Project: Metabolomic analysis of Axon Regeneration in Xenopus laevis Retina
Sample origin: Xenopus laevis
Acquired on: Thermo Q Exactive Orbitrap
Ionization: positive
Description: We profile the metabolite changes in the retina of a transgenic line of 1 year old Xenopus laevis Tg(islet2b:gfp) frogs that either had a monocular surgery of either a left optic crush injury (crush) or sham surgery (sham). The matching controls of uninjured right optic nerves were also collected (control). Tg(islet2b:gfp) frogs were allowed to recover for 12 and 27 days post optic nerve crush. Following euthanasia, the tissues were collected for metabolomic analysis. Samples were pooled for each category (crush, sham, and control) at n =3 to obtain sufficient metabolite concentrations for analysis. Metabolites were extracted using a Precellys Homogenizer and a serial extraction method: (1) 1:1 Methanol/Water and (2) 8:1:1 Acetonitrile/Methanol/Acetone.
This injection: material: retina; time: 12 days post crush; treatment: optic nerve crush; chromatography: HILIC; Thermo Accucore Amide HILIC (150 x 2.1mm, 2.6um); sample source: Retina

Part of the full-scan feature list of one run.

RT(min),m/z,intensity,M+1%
2.04,296.2940,3.4e5,-
2.04,160.1329,2.7e5,-
2.04,146.9800,2.3e5,-
2.04,349.1824,2.2e5,-
2.04,108.0573,1.5e5,-
2.04,587.2732,1.5e5,-
2.04,409.1823,1.4e5,-
2.04,174.1485,1.4e5,-
2.04,546.3986,1.2e5,-
2.04,700.4187,1.2e5,-
2.04,188.1641,1.2e5,-
2.04,553.3124,1.1e5,-
2.04,117.1023,1.0e5,-
2.04,150.1275,9.2e4,-
2.04,483.2472,9.2e4,-
2.04,391.1923,7.6e4,-
2.07,479.0944,8.1e4,-
2.09,79.9902,7.3e5,-
2.09,105.1105,7.2e5,-
2.09,331.2082,1.7e5,-
2.09,74.0982,1.6e5,-
2.09,365.1563,1.5e5,-
2.09,108.0575,1.5e5,-
2.09,393.2084,1.5e5,-
2.09,83.0674,1.1e5,-
2.09,321.1301,1.1e5,-
2.09,274.1700,1.0e5,-
2.09,527.2735,9.2e4,-
2.09,449.2862,8.5e4,-
2.09,172.1328,8.5e4,-
2.11,300.2009,1.4e6,-
2.11,282.3148,8.3e5,-
2.11,102.1279,5.8e5,-
2.11,115.1230,4.3e5,-
2.11,284.3221,3.8e5,-
2.11,348.3251,3.6e5,-
2.11,285.3272,2.3e5,-
2.11,602.2354,2.1e5,-
2.11,354.1882,2.1e5,-
2.11,313.1976,1.7e5,-
2.11,264.0915,1.7e5,-
2.11,354.1477,1.7e5,-
2.11,403.1921,1.6e5,-
2.11,445.3340,1.5e5,-
2.11,203.9950,1.4e5,-
2.11,665.4645,1.3e5,-
2.11,252.1879,1.2e5,-
2.11,199.0007,1.2e5,-
2.11,338.1658,1.2e5,-
2.11,330.3146,1.2e5,-
2.11,91.0545,1.2e5,-
2.11,452.3206,1.1e5,-
2.11,388.3926,9.9e4,-
2.11,368.2883,9.8e4,-
2.11,743.4513,9.7e4,-
2.11,319.2819,9.7e4,-
2.11,574.9096,9.7e4,-
2.11,460.2750,9.0e4,-
2.11,351.1693,9.0e4,-
2.11,558.1810,8.7e4,-
2.11,252.0190,8.7e4,-
2.11,298.3459,8.5e4,-
2.11,502.3723,7.9e4,-
2.12,100.0871,4.7e5,-
2.14,84.0578,6.9e5,-
2.14,101.0712,2.9e5,-
2.17,279.0837,1.9e5,-
2.17,108.0573,1.3e5,-
2.23,79.0296,1.7e5,-
2.31,285.3270,1.1e5,-
2.35,69.0453,8.9e5,-
2.35,224.1850,1.9e5,-
2.35,174.1849,1.7e5,-
2.35,295.0875,1.4e5,-
2.35,215.1249,1.3e5,-
2.42,360.3614,1.4e6,-
2.42,113.1074,1.1e6,-
2.42,132.1017,1.1e6,-
2.42,299.3129,9.9e5,-
2.42,263.0882,9.4e5,19
2.42,87.1002,9.3e5,-
2.42,337.1454,7.3e5,24
2.42,282.3148,7.1e5,26
2.42,118.0862,6.6e5,-
2.42,250.2006,5.8e5,-
2.42,353.1443,5.8e5,23
2.42,277.0770,5.2e5,-
2.42,273.1665,4.6e5,-
2.42,322.1346,4.2e5,-
2.42,654.3962,4.0e5,-
2.42,277.1133,3.7e5,-
2.42,217.1041,3.6e5,-
2.42,664.4613,3.6e5,-
2.42,312.2159,3.6e5,16
2.42,312.2887,3.1e5,-
2.42,270.2784,3.0e5,-
2.42,203.1749,3.0e5,-
2.42,495.0892,2.9e5,-
2.42,387.0860,2.8e5,26
2.42,305.1562,2.8e5,-
